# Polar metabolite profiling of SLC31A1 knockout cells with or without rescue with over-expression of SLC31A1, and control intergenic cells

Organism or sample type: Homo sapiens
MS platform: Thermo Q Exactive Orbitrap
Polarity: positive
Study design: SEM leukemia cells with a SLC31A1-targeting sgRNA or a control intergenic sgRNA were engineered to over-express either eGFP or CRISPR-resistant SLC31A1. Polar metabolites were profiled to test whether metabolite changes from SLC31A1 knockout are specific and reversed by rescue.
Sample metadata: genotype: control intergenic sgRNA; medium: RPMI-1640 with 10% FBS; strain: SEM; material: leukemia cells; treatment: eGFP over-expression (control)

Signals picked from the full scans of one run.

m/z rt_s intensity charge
791.793 1073 1.1e6 -
762.766 1073 1.1e6 -
274.922 1073 9.8e5 -
678.770 1073 8.9e5 -
780.803 1073 8.8e5 -
773.757 1073 8.0e5 -
142.967 1073 7.2e5 -
128.965 1073 6.4e5 -
753.748 1073 5.6e5 -
140.959 1073 5.6e5 -
581.838 1073 5.4e5 -
970.748 1073 5.2e5 -
106.971 1073 4.8e5 -
106.989 1073 4.4e5 -
128.942 1073 4.2e5 -
342.897 1073 3.8e5 -
357.908 1073 3.5e5 -
77.640 1073 2.9e5 -
721.276 1073 2.6e5 -
75.199 1073 2.6e5 -
352.900 1073 2.6e5 -
82.528 1073 1.7e5 -
274.894 1075 1.2e6 -
274.897 1075 1.1e6 -
824.767 1075 1.1e6 -
656.802 1075 1.0e6 -
833.784 1075 9.4e5 -
689.774 1075 7.4e5 -
603.820 1075 7.2e5 -
561.828 1075 7.1e5 -
899.730 1075 5.3e5 -
941.720 1075 5.1e5 -
803.286 1075 4.1e5 -
834.286 1075 3.8e5 -
933.706 1075 2.9e5 -
86.974 1075 2.3e5 -
128.929 1075 2.1e5 -
256.059 1075 2.0e5 -
212.032 1076 1.8e6 -
793.766 1076 1.3e6 -
583.811 1076 9.7e5 -
795.739 1076 9.7e5 -
102.974 1076 8.3e5 -
665.820 1076 7.1e5 -
811.802 1076 5.6e5 -
817.720 1076 4.6e5 -
823.797 1076 4.3e5 -
908.747 1076 4.0e5 -
688.304 1076 3.6e5 -
168.938 1076 3.6e5 -
186.956 1076 3.4e5 -
514.834 1076 2.9e5 -
319.895 1076 2.8e5 -
527.887 1076 2.8e5 -
274.790 1076 2.8e5 -
800.812 1078 1.6e6 -
968.776 1078 1.3e6 -
234.930 1078 1.1e6 -
128.915 1078 1.1e6 -
320.904 1078 6.4e5 -
358.918 1078 6.4e5 -
948.767 1078 5.1e5 -
696.821 1078 5.0e5 -
761.796 1078 5.0e5 -
778.829 1078 4.9e5 -
727.820 1078 4.6e5 -
128.970 1078 4.6e5 -
625.802 1078 4.5e5 -
168.953 1078 4.4e5 -
140.068 1078 3.0e5 -
75.200 1078 2.4e5 -
169.949 1079 8.9e5 -
128.933 1079 3.7e5 -
86.909 1079 2.4e5 -
235.012 1079 2.1e5 -
84.911 1081 6.1e5 -
236.073 1081 2.3e5 -
128.975 1081 2.1e5 -
128.960 1083 1.6e6 -
84.963 1083 2.8e5 -
128.989 1083 2.7e5 -
128.970 1084 3.8e5 -
226.936 1084 2.6e5 -
78.956 1086 2.3e6 -
820.732 1086 6.1e5 -
798.750 1086 4.9e5 -
228.006 1086 4.8e5 -
186.944 1086 2.5e5 -
854.740 1086 1.7e5 -
436.841 1087 2.1e6 -
94.930 1087 2.1e6 -
608.777 1087 1.7e6 -
674.749 1087 1.4e6 -
546.803 1087 1.4e6 -
652.767 1087 1.1e6 -
630.784 1087 9.3e5 -
714.767 1087 8.0e5 -
780.713 1087 7.0e5 -
692.785 1087 6.9e5 -
670.803 1087 6.7e5 -
714.740 1087 6.7e5 -
736.749 1087 6.2e5 -
758.732 1087 4.6e5 -
842.713 1087 3.6e5 -
776.768 1087 2.6e5 -
748.776 1087 1.8e5 -
886.678 1087 1.7e5 -
418.856 1089 2.6e6 -
440.838 1089 1.9e6 -
480.857 1089 1.2e6 -
608.803 1089 1.2e6 -
524.821 1089 1.2e6 -
502.838 1089 1.0e6 -
586.821 1089 8.7e5 -
144.921 1089 7.1e5 -
374.866 1089 6.6e5 -
690.723 1089 6.6e5 -
564.839 1089 6.0e5 -
370.869 1089 4.2e5 -
730.743 1089 4.1e5 -
648.821 1089 3.4e5 -
732.803 1089 3.1e5 -
754.785 1089 2.8e5 -
814.723 1089 2.5e5 -
518.787 1091 1.9e6 -
87.092 1091 1.9e6 -
268.902 1091 1.8e6 -
584.758 1091 1.6e6 -
312.892 1091 1.1e6 -
624.750 1091 7.4e5 -
562.777 1091 7.4e5 -
228.910 1091 7.2e5 -
542.857 1091 6.0e5 -
668.741 1091 5.0e5 -
646.759 1091 4.9e5 -
558.831 1091 4.7e5 -
708.759 1091 4.2e5 -
730.714 1091 3.5e5 -
796.687 1091 3.5e5 -
226.910 1091 3.4e5 -
686.777 1091 3.1e5 -
752.723 1091 2.9e5 -
586.757 1091 2.7e5 -
520.785 1091 2.6e5 -
144.919 1091 2.5e5 -
664.794 1091 2.5e5 -
626.749 1091 1.6e5 -
478.794 1092 2.5e6 1
456.812 1092 1.2e6 -
434.830 1092 1.2e6 -
600.732 1092 9.6e5 -
452.815 1092 7.8e5 -
518.812 1092 6.3e5 -
540.795 1092 6.0e5 -
496.831 1092 5.9e5 -
624.777 1092 5.3e5 -
578.751 1092 5.0e5 -
602.795 1092 4.5e5 -
706.697 1092 3.6e5 -
702.751 1092 3.4e5 -
580.813 1092 3.3e5 -
556.768 1092 2.9e5 -
662.733 1092 2.6e5 -
536.759 1092 2.3e5 -
746.716 1092 2.2e5 -
724.733 1092 2.2e5 -
458.810 1092 2.1e5 -
596.787 1092 1.9e5 -
680.768 1092 1.8e5 -
436.828 1092 1.8e5 -
118.086 1094 2.6e6 -
350.848 1094 2.0e6 -
494.768 1094 1.9e6 -
346.851 1094 1.3e6 -
534.761 1094 9.2e5 -
328.866 1094 5.8e5 -
616.706 1094 5.8e5 -
496.766 1094 4.3e5 -
684.715 1094 3.5e5 -
468.789 1094 3.3e5 -
640.749 1094 3.3e5 -
640.724 1094 3.2e5 -
144.935 1094 2.7e5 -
656.699 1094 2.4e5 -
678.707 1094 2.4e5 -
198.923 1094 2.3e5 -
700.689 1094 2.2e5 -
722.670 1094 2.2e5 -
348.849 1094 2.1e5 -
144.880 1094 2.1e5 -
656.725 1094 2.0e5 -
240.886 1095 1.3e6 -
510.742 1095 1.0e6 -
450.804 1095 8.8e5 -
472.786 1095 7.0e5 -
243.980 1095 7.0e5 -
284.876 1095 5.7e5 -
550.735 1095 4.8e5 -
534.786 1095 3.7e5 -
512.740 1095 3.4e5 -
